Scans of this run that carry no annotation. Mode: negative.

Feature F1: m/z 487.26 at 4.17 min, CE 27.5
227.22 (11)
297.19 (5)
324.23 (7)
382.37 (6)
399.27 (7)
425.05 (10)
440.94 (6)
442.26 (27)
443.24 (5)
444.35 (100)
447.09 (8)
468.04 (7)
469.26 (33)
470.29 (10)

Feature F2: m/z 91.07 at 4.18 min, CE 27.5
59.06 (4)
70.96 (7)
88.99 (3)
90.94 (100)

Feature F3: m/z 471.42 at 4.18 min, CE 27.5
339.27 (13)
352.35 (56)
353.30 (8)
356.30 (27)
357.31 (9)
396.33 (100)
397.29 (26)
409.38 (43)
410.31 (13)
414.33 (12)
427.29 (54)
428.35 (16)
453.34 (47)
454.25 (19)

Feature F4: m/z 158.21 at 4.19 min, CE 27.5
71.08 (1)
95.05 (1)
97.00 (1)
111.11 (1)
111.90 (4)
112.97 (3)
114.07 (1)
115.01 (1)
127.10 (1)
139.03 (3)
141.18 (1)
158.15 (100)

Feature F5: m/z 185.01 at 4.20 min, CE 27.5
86.79 (9)
89.02 (15)
100.88 (8)
114.96 (14)
122.39 (12)
123.07 (11)
124.93 (7)
140.39 (12)
141.10 (100)
153.03 (10)
154.97 (15)
166.17 (16)
167.02 (71)
185.07 (92)

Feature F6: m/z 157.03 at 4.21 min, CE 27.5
94.89 (1)
98.98 (1)
101.13 (1)
112.98 (9)
124.97 (1)
127.00 (1)
128.90 (1)
139.12 (5)
157.08 (100)

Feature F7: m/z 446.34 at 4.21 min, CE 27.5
127.96 (29)
145.96 (8)
273.29 (26)
274.27 (5)
317.26 (13)
318.19 (6)
384.38 (7)
401.63 (12)
402.32 (47)
403.33 (10)
406.96 (5)
427.67 (20)
428.34 (100)
429.27 (27)

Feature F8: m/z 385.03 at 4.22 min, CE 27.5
305.11 (100)
306.16 (16)

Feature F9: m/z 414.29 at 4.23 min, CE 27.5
277.26 (9)
321.29 (18)
322.33 (5)
334.32 (4)
339.22 (82)
340.37 (19)
352.21 (53)
353.41 (12)
354.98 (5)
357.24 (10)
370.31 (37)
371.41 (11)
396.27 (100)
397.37 (24)

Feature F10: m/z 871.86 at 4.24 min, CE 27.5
760.31 (18)
772.02 (29)
772.75 (19)
782.17 (59)
788.07 (41)
817.08 (17)
845.24 (28)
845.86 (36)
848.12 (13)
850.57 (25)
851.66 (37)
852.47 (45)
855.64 (96)
861.79 (100)

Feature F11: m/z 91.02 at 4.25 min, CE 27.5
58.97 (5)
70.92 (7)
89.00 (3)
90.96 (100)

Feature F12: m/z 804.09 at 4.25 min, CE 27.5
724.87 (11)
735.19 (14)
749.67 (10)
763.25 (37)
763.86 (22)
767.51 (9)
773.37 (59)
779.51 (88)
783.05 (23)
783.80 (40)
784.50 (14)
788.13 (32)
789.53 (100)
793.92 (36)

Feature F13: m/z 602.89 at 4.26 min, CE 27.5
591.81 (100)

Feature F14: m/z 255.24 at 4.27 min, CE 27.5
126.81 (14)
137.19 (12)
143.85 (12)
191.68 (13)
209.33 (16)
210.27 (22)
211.16 (47)
215.10 (15)
222.04 (25)
223.04 (13)
224.04 (40)
236.70 (100)
237.40 (18)
255.12 (38)

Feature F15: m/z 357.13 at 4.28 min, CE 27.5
277.19 (14)
321.23 (23)
322.32 (5)
339.28 (100)
340.31 (18)

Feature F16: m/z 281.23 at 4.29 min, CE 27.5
263.07 (100)

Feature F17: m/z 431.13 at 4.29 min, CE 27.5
160.03 (100)
161.00 (13)
288.28 (12)
289.14 (5)
304.13 (40)
305.13 (4)
309.45 (5)
325.31 (7)
387.21 (8)
388.35 (5)
408.39 (7)
412.22 (9)
413.32 (14)
414.31 (9)

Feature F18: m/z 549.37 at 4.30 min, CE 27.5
415.28 (4)
463.36 (100)
464.50 (29)
487.41 (71)
488.46 (19)
531.40 (52)
532.35 (15)

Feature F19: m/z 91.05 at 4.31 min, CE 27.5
59.01 (5)
70.98 (8)
88.92 (3)
90.92 (100)

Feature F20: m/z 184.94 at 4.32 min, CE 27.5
68.95 (6)
88.99 (9)
97.01 (3)
114.87 (5)
123.04 (4)
139.07 (13)
139.98 (19)
141.01 (16)
166.98 (100)
185.12 (38)

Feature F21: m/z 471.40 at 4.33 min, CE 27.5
339.28 (8)
352.33 (18)
356.30 (16)
357.22 (9)
384.41 (6)
396.32 (100)
397.41 (25)
408.74 (6)
409.45 (44)
410.32 (12)
427.33 (42)
428.38 (8)
453.24 (51)
454.22 (12)

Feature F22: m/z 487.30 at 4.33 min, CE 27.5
345.48 (30)
361.28 (100)
383.30 (25)
384.46 (26)
419.11 (20)
442.08 (21)
443.12 (49)
444.23 (20)
446.10 (16)
451.04 (16)
464.38 (24)
468.30 (36)
469.27 (22)
469.99 (35)

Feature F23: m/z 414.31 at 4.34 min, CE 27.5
277.29 (10)
321.33 (13)
334.16 (5)
338.64 (6)
339.25 (41)
340.25 (12)
352.36 (41)
353.32 (9)
355.30 (7)
357.28 (12)
370.29 (30)
371.29 (11)
396.28 (100)
397.29 (29)

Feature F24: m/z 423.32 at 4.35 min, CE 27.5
154.12 (74)
242.31 (13)
244.19 (12)
303.24 (15)
361.87 (12)
377.08 (12)
378.18 (67)
379.31 (24)
380.46 (13)
390.21 (23)
404.25 (33)
405.17 (100)
406.10 (27)
406.88 (50)

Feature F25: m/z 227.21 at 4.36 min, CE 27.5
165.18 (4)
167.14 (21)
168.10 (3)
181.11 (13)
182.27 (14)
183.11 (40)
184.09 (100)
185.12 (17)
198.62 (4)
199.23 (4)
208.06 (13)
209.10 (8)
211.08 (6)
227.23 (22)

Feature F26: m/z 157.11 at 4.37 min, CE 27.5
97.06 (1)
111.80 (1)
112.99 (5)
114.05 (1)
127.06 (1)
139.01 (4)
157.09 (100)

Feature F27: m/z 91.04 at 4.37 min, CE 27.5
58.86 (5)
70.89 (8)
88.89 (2)
90.88 (100)

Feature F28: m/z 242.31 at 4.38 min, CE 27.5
74.01 (6)
86.05 (15)
167.10 (20)
168.25 (4)
180.03 (100)
181.06 (15)
197.13 (6)
198.09 (10)
199.11 (5)
212.95 (6)
223.23 (4)
224.06 (17)
225.13 (11)

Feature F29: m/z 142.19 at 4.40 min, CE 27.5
57.90 (1)
70.94 (2)
75.01 (1)
95.14 (1)
96.99 (3)
98.09 (2)
99.99 (1)
100.95 (3)
112.81 (2)
122.95 (2)
125.05 (1)
127.01 (3)
133.03 (4)
142.19 (100)

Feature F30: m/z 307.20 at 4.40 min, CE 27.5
233.17 (3)
245.16 (4)
259.12 (100)
260.21 (17)
261.23 (85)
262.17 (12)
263.05 (4)
279.04 (8)
289.04 (8)

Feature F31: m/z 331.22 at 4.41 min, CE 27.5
161.86 (24)
189.17 (7)
243.35 (29)
253.26 (5)
269.18 (71)
270.14 (10)
287.18 (100)
288.29 (17)
295.12 (3)
313.27 (35)
314.25 (8)

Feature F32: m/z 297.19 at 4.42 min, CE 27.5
209.91 (5)
235.22 (100)
236.19 (15)
278.23 (6)
279.19 (49)
280.20 (9)

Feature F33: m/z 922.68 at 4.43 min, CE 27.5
585.46 (20)
845.68 (20)
859.01 (100)
869.50 (34)
878.47 (46)
879.44 (19)
885.20 (86)
886.74 (20)
890.93 (35)
898.91 (27)
899.90 (26)
901.06 (27)
903.36 (31)
905.48 (38)

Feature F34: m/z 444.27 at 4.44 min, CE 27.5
127.98 (44)
145.93 (68)
147.01 (5)
271.18 (21)
272.11 (4)
314.40 (18)
315.13 (42)
316.27 (11)
382.27 (6)
399.12 (7)
400.33 (56)
401.17 (18)
426.13 (100)
427.28 (36)

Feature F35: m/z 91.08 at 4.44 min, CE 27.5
59.00 (4)
70.93 (5)
89.05 (4)
91.02 (100)

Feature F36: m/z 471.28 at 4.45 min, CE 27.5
154.19 (18)
180.80 (13)
340.99 (39)
382.88 (11)
408.24 (11)
409.41 (17)
425.86 (19)
426.98 (43)
428.42 (13)
429.46 (12)
443.54 (13)
452.20 (63)
453.24 (100)
454.18 (46)

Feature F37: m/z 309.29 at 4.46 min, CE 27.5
247.18 (100)
248.25 (16)
265.18 (4)
291.22 (52)
292.25 (8)

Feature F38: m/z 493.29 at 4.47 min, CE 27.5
363.34 (4)
373.34 (24)
374.27 (5)
446.43 (4)
449.21 (4)
450.15 (4)
463.08 (3)
466.37 (4)
474.61 (13)
475.27 (100)
476.33 (36)

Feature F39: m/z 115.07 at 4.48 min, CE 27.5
70.96 (9)
96.97 (1)
114.97 (100)

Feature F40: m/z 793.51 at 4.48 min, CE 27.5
225.95 (4)
323.26 (19)
453.32 (100)
454.35 (21)
532.43 (6)
566.46 (37)
567.51 (10)
646.43 (50)
647.53 (7)
663.47 (69)
664.58 (17)
751.28 (4)
775.36 (12)
776.43 (20)

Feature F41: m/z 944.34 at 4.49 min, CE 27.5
618.37 (24)
620.28 (100)
621.37 (36)
739.72 (15)
760.97 (10)
761.73 (26)
810.90 (9)
848.67 (16)
849.45 (11)
851.37 (12)
870.64 (46)
871.49 (16)
880.54 (8)
907.45 (11)

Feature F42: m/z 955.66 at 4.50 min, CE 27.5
618.33 (6)
620.71 (5)
642.30 (12)
772.11 (5)
923.12 (7)
925.12 (5)
928.29 (15)
929.14 (7)
931.40 (11)
932.37 (7)
933.48 (6)
934.11 (10)
937.47 (100)
938.32 (27)

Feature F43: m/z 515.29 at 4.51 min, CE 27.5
393.23 (4)
411.23 (25)
412.21 (6)
497.20 (100)
498.29 (29)

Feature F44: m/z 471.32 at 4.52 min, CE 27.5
153.93 (4)
162.07 (4)
280.20 (4)
383.28 (4)
385.27 (3)
424.38 (3)
426.30 (6)
428.35 (4)
432.67 (3)
439.16 (5)
449.68 (5)
453.26 (100)
454.36 (19)

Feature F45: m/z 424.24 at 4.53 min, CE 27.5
128.01 (22)
295.13 (66)
296.22 (15)
355.23 (7)
380.30 (25)
381.31 (3)
406.21 (100)
407.23 (26)

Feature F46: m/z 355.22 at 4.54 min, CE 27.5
191.03 (17)
203.11 (19)
229.28 (14)
281.19 (25)
283.28 (22)
305.04 (20)
307.20 (72)
308.16 (16)
309.18 (84)
310.23 (34)
311.15 (100)
312.27 (26)
337.27 (77)
338.27 (17)

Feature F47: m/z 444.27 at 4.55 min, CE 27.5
127.98 (29)
145.99 (53)
224.90 (12)
271.20 (19)
282.07 (5)
314.27 (23)
315.16 (24)
382.15 (12)
399.20 (4)
400.27 (87)
401.43 (20)
425.21 (7)
426.19 (100)
427.24 (31)

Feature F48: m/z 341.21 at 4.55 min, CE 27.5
223.05 (100)
241.12 (6)
267.13 (3)
296.52 (7)
297.26 (21)
298.33 (21)
322.24 (4)
323.21 (5)

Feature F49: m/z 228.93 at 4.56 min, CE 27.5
98.76 (6)
138.10 (6)
167.10 (19)
169.11 (31)
183.13 (28)
184.27 (33)
184.91 (87)
188.88 (100)
189.94 (9)
197.04 (11)
210.13 (6)
211.20 (82)
212.17 (7)
229.28 (16)

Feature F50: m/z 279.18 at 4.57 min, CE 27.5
207.11 (15)
211.17 (13)
217.05 (29)
220.90 (15)
221.93 (20)
224.94 (10)
234.26 (40)
235.03 (100)
236.07 (23)
242.06 (14)
246.99 (13)
250.15 (24)
251.15 (12)
261.07 (86)

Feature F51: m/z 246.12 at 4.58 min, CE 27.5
133.07 (26)
146.93 (5)
160.01 (3)
202.10 (4)
206.89 (9)
218.02 (100)
219.08 (15)

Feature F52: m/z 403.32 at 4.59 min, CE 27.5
130.98 (8)
142.94 (14)
149.10 (6)
160.96 (13)
179.01 (15)
223.18 (100)
224.25 (13)
330.19 (5)
334.97 (11)
358.18 (7)
359.06 (9)
384.12 (10)
385.32 (11)
401.78 (6)

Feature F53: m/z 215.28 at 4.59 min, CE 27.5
83.15 (3)
85.08 (6)
113.10 (10)
169.13 (100)
170.15 (14)
171.14 (6)
179.09 (5)
195.13 (9)
197.12 (22)
198.16 (3)
215.23 (3)

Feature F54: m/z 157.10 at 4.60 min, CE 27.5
113.04 (1)
139.02 (1)
157.06 (100)

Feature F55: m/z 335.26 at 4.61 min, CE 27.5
187.11 (7)
241.04 (4)
247.24 (3)
257.22 (6)
273.18 (19)
275.10 (25)
291.08 (10)
292.32 (3)
294.92 (100)
296.06 (4)
306.17 (5)
312.60 (4)
316.39 (12)
317.33 (19)

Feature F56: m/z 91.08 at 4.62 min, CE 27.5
58.98 (3)
70.95 (7)
88.95 (2)
90.96 (100)

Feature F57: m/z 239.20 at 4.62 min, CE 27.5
82.97 (4)
128.95 (69)
137.03 (4)
154.92 (3)
195.04 (7)
221.07 (100)
222.10 (6)

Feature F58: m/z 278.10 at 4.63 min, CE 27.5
234.11 (100)

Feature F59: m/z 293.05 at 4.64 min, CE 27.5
221.12 (37)
236.08 (100)

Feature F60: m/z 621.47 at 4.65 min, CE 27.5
535.36 (100)
536.57 (26)
559.45 (55)
560.53 (23)
577.30 (5)
603.45 (53)
604.43 (11)

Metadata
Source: Rattus norvegicus
Instrument: Thermo Q Exactive Orbitrap
Preparation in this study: Brain hemisphere flash frozen in liquid nitrogen; reversed phase ACE Excel 2 C18-PFP column (100 x 2.1 mm, 2 um); Thermo Q Exactive Orbitrap, positive and negative modes.
Material: brain tissue
Method: negative mode, reversed phase C18-PFP
Sample: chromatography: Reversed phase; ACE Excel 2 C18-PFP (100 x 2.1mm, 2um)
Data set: Cocaine administration and withdrawal
